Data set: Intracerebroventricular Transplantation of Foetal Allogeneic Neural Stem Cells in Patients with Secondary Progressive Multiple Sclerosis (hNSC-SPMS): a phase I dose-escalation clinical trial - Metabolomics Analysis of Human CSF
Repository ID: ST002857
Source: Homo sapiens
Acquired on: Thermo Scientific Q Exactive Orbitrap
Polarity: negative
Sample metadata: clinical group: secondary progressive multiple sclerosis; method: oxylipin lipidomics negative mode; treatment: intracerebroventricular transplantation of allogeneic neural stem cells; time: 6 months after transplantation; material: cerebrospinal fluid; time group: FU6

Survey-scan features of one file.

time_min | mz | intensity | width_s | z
3.73 | 459.202 | 1.7e7 | 2 | 1
3.73 | 331.053 | 3.4e6 | 2 | 1
3.73 | 299.026 | 2.1e6 | 2 | -
3.73 | 449.174 | 2.0e6 | 2 | 1
3.73 | 158.974 | 8.7e5 | 95 | -
3.73 | 377.058 | 5.7e5 | 2 | 1
3.73 | 300.025 | 3.9e5 | 2 | -
3.74 | 225.007 | 5.3e6 | 3 | -
3.74 | 226.006 | 7.3e5 | 3 | 1
3.74 | 227.004 | 5.4e5 | 3 | -
3.75 | 293.176 | 7.9e5 | 2 | 1
3.80 | 395.244 | 9.0e5 | 2 | 1
3.84 | 371.066 | 1.8e6 | 2 | 1
3.85 | 167.019 | 2.3e6 | 2 | 1
3.85 | 285.065 | 1.1e7 | 2 | -
3.85 | 286.065 | 1.7e6 | 2 | 1
3.85 | 287.062 | 1.1e6 | 2 | -
3.85 | 255.196 | 5.7e5 | 3 | 1
3.86 | 194.082 | 8.9e5 | 3 | 1
3.87 | 315.058 | 1.4e6 | 3 | -
3.91 | 301.006 | 1.3e6 | 2 | -
3.91 | 373.045 | 5.5e5 | 3 | 1
3.92 | 365.035 | 3.3e5 | 2 | 1
3.92 | 371.066 | 9.2e6 | 3 | 1
3.92 | 297.047 | 3.1e6 | 3 | -
3.92 | 389.077 | 6.3e5 | 3 | 1
3.92 | 298.046 | 5.7e5 | 3 | -
3.92 | 425.053 | 5.4e5 | 3 | 1
3.94 | 299.026 | 4.4e6 | 2 | -
3.94 | 300.026 | 9.0e5 | 2 | -
3.94 | 301.023 | 5.8e5 | 2 | -
3.97 | 345.032 | 1.9e6 | 2 | 1
4.01 | 447.064 | 4.3e5 | 2 | 1
4.02 | 300.025 | 3.3e5 | 2 | -
4.03 | 299.027 | 1.7e6 | 2 | -
4.03 | 313.078 | 9.2e7 | 2 | 1
4.03 | 297.047 | 5.4e7 | 2 | 1
4.03 | 135.047 | 8.3e6 | 2 | 1
4.03 | 137.026 | 2.3e6 | 2 | 1
4.03 | 316.074 | 1.8e6 | 2 | 1
4.03 | 315.058 | 1.4e6 | 3 | -
4.03 | 300.043 | 8.7e5 | 2 | 1
4.03 | 317.071 | 6.6e5 | 2 | 1
4.03 | 349.055 | 6.4e5 | 2 | 1
4.03 | 136.047 | 4.8e5 | 2 | 1
4.03 | 301.041 | 3.5e5 | 2 | 1
4.04 | 359.084 | 4.5e5 | 2 | 1
4.10 | 233.154 | 7.2e5 | 2 | 1
4.11 | 299.026 | 2.1e6 | 4 | -
4.11 | 300.026 | 4.1e5 | 4 | 1
4.15 | 257.176 | 1.2e6 | 2 | 1
4.15 | 325.163 | 3.7e5 | 2 | 1
4.17 | 377.004 | 2.6e6 | 2 | 1
4.17 | 449.043 | 1.1e6 | 2 | 1
4.17 | 444.991 | 3.7e5 | 2 | 1
4.17 | 503.031 | 3.3e5 | 2 | 1
4.22 | 299.026 | 2.5e6 | 3 | -
4.22 | 300.026 | 4.7e5 | 3 | -
4.23 | 301.023 | 3.3e5 | 3 | -
4.23 | 223.028 | 2.3e7 | 3 | -
4.23 | 224.027 | 3.3e6 | 2 | 1
4.23 | 225.025 | 2.5e6 | 3 | 1
4.25 | 315.254 | 1.6e6 | 2 | 1
4.25 | 265.148 | 3.2e6 | 3 | 1
4.27 | 297.153 | 1.1e6 | 7 | 1
4.29 | 373.045 | 3.8e6 | 2 | 1
4.29 | 419.051 | 3.6e5 | 2 | 1
4.29 | 527.021 | 3.1e5 | 2 | 1
4.31 | 431.033 | 6.5e5 | 2 | 1
4.34 | 313.078 | 3.1e7 | 3 | 1
4.34 | 359.084 | 5.7e6 | 2 | 1
4.34 | 299.026 | 1.5e6 | 6 | -
4.34 | 316.074 | 5.8e5 | 3 | 1
4.34 | 241.039 | 5.0e5 | 3 | -
4.34 | 349.055 | 5.0e5 | 3 | 1
4.35 | 391.019 | 5.7e5 | 3 | 1
4.35 | 419.301 | 9.0e5 | 3 | 1
4.37 | 417.286 | 8.9e5 | 2 | 1
4.40 | 165.261 | 3.2e6 | 3 | 1
4.40 | 164.818 | 2.1e6 | 2 | 1
4.40 | 433.102 | 1.3e6 | 3 | 1
4.40 | 118.961 | 4.0e5 | 3 | -
4.40 | 165.040 | 3.6e8 | 3 | 1
4.40 | 149.008 | 2.0e8 | 3 | 1
4.40 | 166.039 | 3.6e7 | 3 | 1
4.40 | 150.008 | 2.0e7 | 3 | 1
4.40 | 209.066 | 1.0e7 | 3 | 1
4.40 | 373.045 | 4.1e6 | 8 | 1
4.40 | 387.097 | 2.2e6 | 3 | 1
4.40 | 167.019 | 1.8e6 | 3 | 1
4.40 | 419.051 | 1.1e6 | 2 | 1
4.40 | 210.066 | 9.2e5 | 3 | 1
4.40 | 211.046 | 9.1e5 | 3 | -
4.40 | 150.988 | 6.5e5 | 3 | -
4.40 | 371.066 | 5.3e5 | 3 | 1
4.40 | 207.087 | 3.9e5 | 3 | -
4.40 | 147.029 | 3.7e5 | 2 | -
4.40 | 166.263 | 3.1e5 | 3 | -
4.40 | 225.007 | 3.1e5 | 7 | -
4.41 | 164.820 | 2.2e6 | 2 | 1
4.41 | 423.074 | 1.7e6 | 4 | 1
4.41 | 135.047 | 7.4e5 | 2 | 1
4.41 | 169.034 | 5.0e5 | 3 | -
4.41 | 137.026 | 3.1e5 | 3 | -
4.41 | 133.985 | 3.1e5 | 2 | -
4.42 | 221.154 | 3.7e5 | 2 | -
4.43 | 309.174 | 7.0e5 | 2 | 1
4.43 | 327.254 | 3.2e5 | 2 | 1
4.45 | 112.984 | 7.4e5 | 1 | 1
4.47 | 389.076 | 1.1e8 | 3 | 1
4.47 | 435.082 | 5.7e7 | 3 | 1
4.47 | 449.043 | 1.5e7 | 2 | 1
4.47 | 599.060 | 7.9e6 | 2 | 1
4.47 | 425.053 | 7.4e6 | 3 | 1
4.47 | 671.100 | 7.3e6 | 2 | 1
4.47 | 521.082 | 4.2e6 | 2 | 1
4.47 | 299.026 | 2.8e6 | 3 | -
4.47 | 317.037 | 2.6e6 | 3 | -
4.47 | 495.049 | 2.6e6 | 2 | 1
4.47 | 377.004 | 1.8e6 | 2 | 1
4.47 | 345.032 | 9.2e5 | 3 | -
4.47 | 509.009 | 9.2e5 | 2 | 1
4.47 | 359.084 | 7.9e5 | 3 | 1
4.47 | 304.964 | 7.6e5 | 2 | -
4.47 | 423.009 | 7.5e5 | 2 | 1
4.47 | 439.076 | 6.3e5 | 3 | 1
4.47 | 743.139 | 5.7e5 | 2 | 1
4.47 | 517.030 | 5.5e5 | 2 | 1
4.47 | 318.036 | 5.5e5 | 3 | -
4.47 | 585.099 | 4.6e5 | 2 | 1
4.47 | 282.994 | 4.3e5 | 3 | 1
4.47 | 418.958 | 4.3e5 | 2 | 1
4.47 | 567.088 | 4.2e5 | 2 | 1
4.47 | 581.049 | 3.9e5 | 2 | 1
4.47 | 301.023 | 3.6e5 | 3 | 1
4.48 | 479.108 | 1.8e6 | 3 | 1
4.48 | 393.069 | 1.2e6 | 3 | 1
4.48 | 457.064 | 7.8e5 | 3 | 1
4.48 | 112.984 | 7.5e5 | 4 | 1
4.48 | 300.025 | 6.7e5 | 3 | -
4.48 | 429.046 | 5.2e5 | 3 | 1
4.48 | 493.124 | 5.1e5 | 3 | 1
4.48 | 319.033 | 3.3e5 | 3 | 1
4.49 | 375.024 | 6.4e5 | 5 | 1
4.50 | 311.169 | 3.0e6 | 8 | 1
4.50 | 353.200 | 3.8e5 | 2 | 1
4.51 | 419.301 | 7.8e5 | 2 | 1
4.52 | 419.051 | 3.5e6 | 2 | 1
4.54 | 421.226 | 5.4e6 | 3 | 1
4.54 | 277.144 | 4.2e5 | 3 | 1
4.54 | 489.214 | 3.6e5 | 3 | 1
4.58 | 417.286 | 1.3e6 | 2 | 1
4.58 | 419.302 | 1.1e6 | 2 | 1
4.62 | 297.047 | 5.9e6 | 3 | -
4.62 | 298.047 | 1.2e6 | 2 | -
4.62 | 299.044 | 7.9e5 | 3 | -
4.62 | 315.058 | 3.4e5 | 3 | -
4.64 | 599.060 | 2.0e6 | 3 | 1
4.64 | 509.010 | 3.4e5 | 3 | 1
4.67 | 311.202 | 1.3e6 | 3 | 1
4.72 | 325.184 | 2.8e6 | 9 | -
4.75 | 293.179 | 8.6e5 | 3 | 1
4.75 | 326.188 | 5.5e5 | 9 | -
4.76 | 523.062 | 3.1e5 | 2 | 1
4.77 | 567.438 | 3.3e5 | 4 | 1
4.79 | 439.069 | 7.4e5 | 2 | 1
4.80 | 403.092 | 1.9e7 | 2 | 1
4.80 | 449.097 | 3.6e6 | 2 | 1
4.80 | 331.053 | 3.3e5 | 2 | -
4.82 | 222.682 | 1.7e6 | 3 | -
4.82 | 238.677 | 1.1e6 | 3 | -
4.82 | 164.820 | 6.2e5 | 3 | -
4.83 | 223.028 | 4.7e8 | 3 | -
4.83 | 239.059 | 3.4e8 | 3 | -
4.83 | 165.040 | 1.5e8 | 3 | 1
4.83 | 149.008 | 7.0e7 | 3 | 1
4.83 | 224.027 | 6.3e7 | 3 | 1
4.83 | 225.025 | 4.8e7 | 3 | 1
4.83 | 497.093 | 4.0e6 | 3 | 1
4.83 | 209.066 | 3.3e6 | 3 | 1
4.83 | 100.932 | 4.8e5 | 3 | -
4.83 | 206.996 | 3.9e5 | 2 | -
4.83 | 501.087 | 3.6e5 | 3 | 1
4.83 | 135.047 | 3.2e5 | 4 | -
4.83 | 240.059 | 4.6e7 | 3 | 1
4.83 | 241.056 | 3.7e7 | 3 | 1
4.83 | 166.039 | 1.6e7 | 3 | 1
4.83 | 507.121 | 8.7e6 | 3 | 1
4.83 | 150.008 | 6.8e6 | 3 | 1
4.83 | 223.375 | 2.7e6 | 2 | 1
4.83 | 239.444 | 1.8e6 | 2 | 1
4.83 | 285.065 | 1.2e6 | 3 | 1
4.83 | 165.260 | 9.9e5 | 2 | 1
4.83 | 283.086 | 8.9e5 | 3 | -
4.83 | 211.046 | 8.1e5 | 3 | -
4.83 | 167.019 | 6.4e5 | 3 | -
4.83 | 150.988 | 4.3e5 | 3 | -
4.83 | 221.048 | 3.1e5 | 2 | -
4.84 | 222.678 | 2.1e6 | 2 | -
4.84 | 238.671 | 1.4e6 | 3 | -
4.84 | 164.818 | 8.0e5 | 2 | -
4.84 | 228.966 | 4.3e5 | 3 | -
4.84 | 343.052 | 3.8e5 | 3 | -
4.84 | 223.677 | 3.1e5 | 2 | -
4.84 | 373.045 | 1.9e7 | 2 | 1
4.84 | 463.095 | 1.7e6 | 2 | 1
4.84 | 499.072 | 1.6e6 | 2 | 1
4.84 | 301.005 | 9.5e5 | 2 | 1
4.84 | 419.051 | 7.2e5 | 2 | 1
4.85 | 509.100 | 9.9e5 | 2 | 1
4.85 | 441.032 | 4.5e5 | 2 | 1
4.85 | 445.084 | 4.3e5 | 3 | 1
4.87 | 297.047 | 5.9e6 | 5 | -
4.87 | 298.046 | 1.1e6 | 5 | -
4.87 | 299.044 | 7.3e5 | 5 | 1
4.87 | 433.102 | 1.4e6 | 2 | 1
4.89 | 447.064 | 1.7e6 | 3 | 1
4.89 | 493.069 | 4.6e5 | 2 | 1
4.94 | 373.045 | 4.4e6 | 3 | 1
4.95 | 599.060 | 4.5e5 | 3 | 1
4.95 | 463.095 | 3.2e5 | 3 | 1
4.97 | 493.069 | 8.3e5 | 3 | 1
4.98 | 371.066 | 1.6e6 | 3 | 1
5.01 | 387.097 | 2.3e6 | 2 | 1
5.01 | 339.200 | 1.7e6 | 6 | 1
5.01 | 433.102 | 1.1e6 | 3 | 1
5.02 | 373.045 | 6.2e6 | 2 | 1
5.02 | 301.006 | 4.1e5 | 2 | -
5.02 | 419.051 | 3.2e5 | 2 | 1
5.02 | 463.095 | 3.1e5 | 2 | 1
5.03 | 447.064 | 1.7e6 | 7 | 1
5.03 | 225.007 | 1.3e6 | 6 | -
5.08 | 493.069 | 3.0e6 | 2 | 1
5.11 | 449.043 | 1.6e7 | 3 | 1
5.11 | 521.082 | 5.1e6 | 3 | 1
5.11 | 495.049 | 2.0e6 | 3 | 1
5.11 | 575.070 | 1.8e6 | 3 | 1
5.11 | 585.099 | 1.6e6 | 3 | 1
5.11 | 377.004 | 1.5e6 | 3 | 1
5.11 | 517.030 | 1.3e6 | 3 | 1
5.11 | 423.009 | 5.9e5 | 3 | 1
5.11 | 304.964 | 5.9e5 | 3 | -
5.12 | 599.060 | 2.1e6 | 3 | 1
5.12 | 567.088 | 9.8e5 | 2 | 1
5.12 | 419.051 | 4.2e5 | 3 | 1
5.12 | 509.011 | 3.7e5 | 3 | 1
5.12 | 681.296 | 5.0e6 | 2 | 1
5.12 | 655.422 | 5.8e5 | 2 | 1
5.12 | 657.138 | 5.3e5 | 2 | 1
5.12 | 671.268 | 3.4e5 | 3 | 1
5.20 | 371.066 | 8.5e5 | 6 | 1
5.24 | 387.061 | 3.3e5 | 3 | 1
5.27 | 357.014 | 9.8e5 | 3 | 1
5.27 | 447.064 | 1.9e6 | 3 | 1
5.29 | 239.445 | 2.3e6 | 3 | 1
5.29 | 359.084 | 1.3e6 | 3 | 1
5.29 | 313.656 | 7.8e5 | 3 | 1
5.29 | 211.046 | 4.1e5 | 3 | -
5.29 | 625.166 | 3.7e5 | 3 | 1
5.29 | 223.028 | 3.5e8 | 3 | -
5.29 | 239.059 | 3.4e8 | 3 | -
5.29 | 313.078 | 1.3e8 | 3 | 1
5.29 | 224.027 | 4.5e7 | 3 | 1
5.29 | 240.059 | 4.5e7 | 3 | 1
5.29 | 165.040 | 4.2e7 | 3 | 1
5.29 | 225.025 | 3.6e7 | 3 | 1
5.29 | 241.056 | 3.5e7 | 3 | 1
5.29 | 581.140 | 3.4e7 | 3 | 1
5.29 | 297.047 | 2.9e7 | 3 | -
5.29 | 149.008 | 1.6e7 | 3 | 1
5.29 | 298.046 | 5.7e6 | 2 | 1
5.29 | 135.047 | 4.8e6 | 3 | 1
5.29 | 571.111 | 4.6e6 | 3 | 1
5.29 | 166.039 | 4.1e6 | 3 | 1
5.29 | 299.044 | 3.8e6 | 3 | -
5.29 | 316.074 | 2.5e6 | 3 | 1
5.29 | 223.375 | 2.5e6 | 3 | 1
5.29 | 222.679 | 2.1e6 | 2 | -
5.29 | 238.672 | 2.0e6 | 2 | -
5.29 | 150.008 | 1.8e6 | 3 | 1
5.29 | 285.065 | 1.6e6 | 3 | 1
5.29 | 137.026 | 1.0e6 | 3 | -
5.29 | 222.684 | 9.7e5 | 3 | -
5.29 | 209.067 | 8.9e5 | 3 | -
5.29 | 238.678 | 8.9e5 | 4 | -
5.29 | 283.086 | 8.1e5 | 3 | -
5.29 | 312.498 | 7.4e5 | 2 | -
5.29 | 421.187 | 5.6e5 | 60 | -
5.29 | 206.996 | 4.3e5 | 2 | -
5.29 | 377.273 | 3.7e5 | 59 | -
5.29 | 312.506 | 3.2e5 | 3 | -
5.29 | 136.047 | 3.1e5 | 3 | -
5.30 | 317.071 | 7.7e5 | 3 | -
5.30 | 315.057 | 4.0e5 | 3 | -
5.31 | 463.059 | 3.5e6 | 2 | 1
5.31 | 521.082 | 1.0e6 | 3 | 1
5.31 | 112.984 | 5.4e5 | 3 | -
5.31 | 387.061 | 4.6e5 | 2 | -
5.31 | 100.932 | 4.4e5 | 4 | -
5.31 | 589.086 | 3.2e5 | 3 | -
5.33 | 449.043 | 7.7e5 | 2 | 1
5.34 | 523.062 | 8.3e5 | 2 | 1
5.35 | 299.026 | 1.5e6 | 3 | -
5.35 | 112.984 | 3.4e5 | 2 | -
5.40 | 463.059 | 2.1e6 | 3 | 1
5.40 | 599.060 | 2.6e6 | 2 | 1
5.40 | 645.066 | 9.2e5 | 2 | 1
5.40 | 635.037 | 4.6e5 | 2 | 1
5.40 | 509.009 | 4.4e5 | 2 | 1
5.43 | 449.312 | 6.0e5 | 3 | 1
5.44 | 523.062 | 1.3e6 | 4 | 1
5.45 | 447.064 | 3.8e5 | 5 | 1
5.48 | 671.100 | 7.9e6 | 3 | 1
5.48 | 581.049 | 3.9e5 | 3 | 1
5.48 | 707.077 | 3.3e5 | 3 | 1
5.51 | 371.066 | 1.6e6 | 6 | -
5.52 | 375.275 | 2.1e6 | 3 | 1
5.52 | 365.246 | 3.7e5 | 3 | 1
5.55 | 299.026 | 2.1e6 | 7 | -
5.55 | 300.025 | 4.0e5 | 7 | -
5.57 | 707.077 | 7.7e5 | 2 | 1
5.57 | 731.157 | 5.6e5 | 3 | 1
5.57 | 671.100 | 9.3e6 | 2 | 1
5.57 | 717.105 | 3.7e6 | 2 | 1
5.57 | 567.088 | 2.7e6 | 3 | 1
5.57 | 581.049 | 5.7e5 | 2 | 1
5.60 | 447.064 | 3.1e6 | 2 | 1
5.60 | 375.275 | 1.2e6 | 3 | 1
5.60 | 599.060 | 6.0e5 | 2 | 1
5.60 | 255.233 | 4.6e5 | 4 | 1
5.60 | 365.246 | 4.3e5 | 3 | 1
5.60 | 493.069 | 3.2e5 | 2 | 1
5.62 | 460.079 | 1.0e6 | 2 | -
5.62 | 508.311 | 5.0e5 | 2 | 1
5.62 | 300.025 | 4.5e5 | 3 | -
5.62 | 505.928 | 4.0e5 | 3 | 1
5.63 | 461.116 | 3.5e8 | 3 | 1
5.63 | 507.121 | 1.4e8 | 3 | 1
5.63 | 389.076 | 1.3e7 | 3 | 1
5.63 | 371.066 | 8.1e6 | 2 | 1
5.63 | 465.109 | 6.7e6 | 3 | 1
5.63 | 497.092 | 6.3e6 | 3 | 1
5.63 | 511.116 | 3.6e6 | 3 | 1
5.63 | 593.122 | 2.9e6 | 2 | 1
5.63 | 299.026 | 2.6e6 | 2 | -
5.63 | 743.139 | 1.9e6 | 2 | 1
5.63 | 551.147 | 1.6e6 | 4 | 1
5.63 | 445.084 | 1.3e6 | 3 | 1
5.63 | 435.082 | 1.1e6 | 2 | 1
5.63 | 417.072 | 1.1e6 | 3 | 1
5.63 | 373.045 | 8.2e5 | 2 | 1
5.63 | 597.080 | 7.3e5 | 2 | 1
5.63 | 683.173 | 5.3e5 | 2 | 1
5.63 | 317.037 | 4.7e5 | 2 | -
5.63 | 359.083 | 4.2e5 | 2 | 1
5.63 | 282.995 | 3.9e5 | 2 | 1
5.63 | 501.087 | 5.5e5 | 4 | 1
5.63 | 565.164 | 3.8e5 | 3 | 1
5.63 | 524.109 | 3.2e5 | 2 | 1
5.66 | 521.082 | 3.1e6 | 2 | 1
5.66 | 611.132 | 4.6e5 | 2 | 1
5.68 | 671.100 | 2.5e6 | 2 | 1
5.68 | 599.060 | 9.9e5 | 2 | 1
5.69 | 313.078 | 7.3e7 | 3 | 1
5.69 | 165.040 | 5.4e7 | 3 | 1
5.69 | 655.159 | 2.2e7 | 3 | 1
5.69 | 239.059 | 2.0e7 | 3 | 1
5.69 | 223.028 | 1.8e7 | 3 | 1
5.69 | 149.008 | 1.3e7 | 3 | 1
5.69 | 297.047 | 1.2e7 | 3 | -
5.69 | 166.039 | 5.3e6 | 3 | 1
5.69 | 135.047 | 3.2e6 | 3 | -
5.69 | 387.097 | 2.7e6 | 3 | 1
5.69 | 240.058 | 2.4e6 | 3 | 1
5.69 | 224.027 | 2.3e6 | 3 | 1
5.69 | 298.046 | 2.3e6 | 2 | -
5.69 | 645.130 | 1.8e6 | 3 | 1
5.69 | 299.044 | 1.7e6 | 2 | -
5.69 | 150.008 | 1.5e6 | 2 | 1
5.69 | 316.074 | 1.3e6 | 2 | 1
5.69 | 209.066 | 1.1e6 | 3 | 1
5.69 | 317.071 | 4.9e5 | 2 | 1
5.69 | 137.026 | 4.8e5 | 2 | -
5.69 | 165.260 | 3.8e5 | 2 | 1
5.69 | 313.655 | 3.8e5 | 2 | 1
5.69 | 164.818 | 3.1e5 | 1 | -
5.73 | 475.131 | 3.9e5 | 2 | 1
5.77 | 521.082 | 3.6e7 | 3 | 1
5.77 | 611.133 | 6.0e6 | 3 | 1
5.77 | 567.088 | 3.7e6 | 3 | 1
5.77 | 449.043 | 1.7e6 | 3 | 1
5.77 | 647.109 | 1.5e6 | 3 | 1
5.77 | 495.049 | 6.6e5 | 3 | 1
5.77 | 593.122 | 5.6e5 | 3 | 1
5.77 | 674.128 | 4.6e5 | 3 | 1
5.77 | 377.003 | 4.1e5 | 3 | 1
5.77 | 419.051 | 3.4e5 | 3 | 1
5.77 | 657.137 | 1.6e6 | 3 | 1
5.77 | 491.090 | 1.1e6 | 3 | 1
5.78 | 445.085 | 8.9e6 | 2 | 1
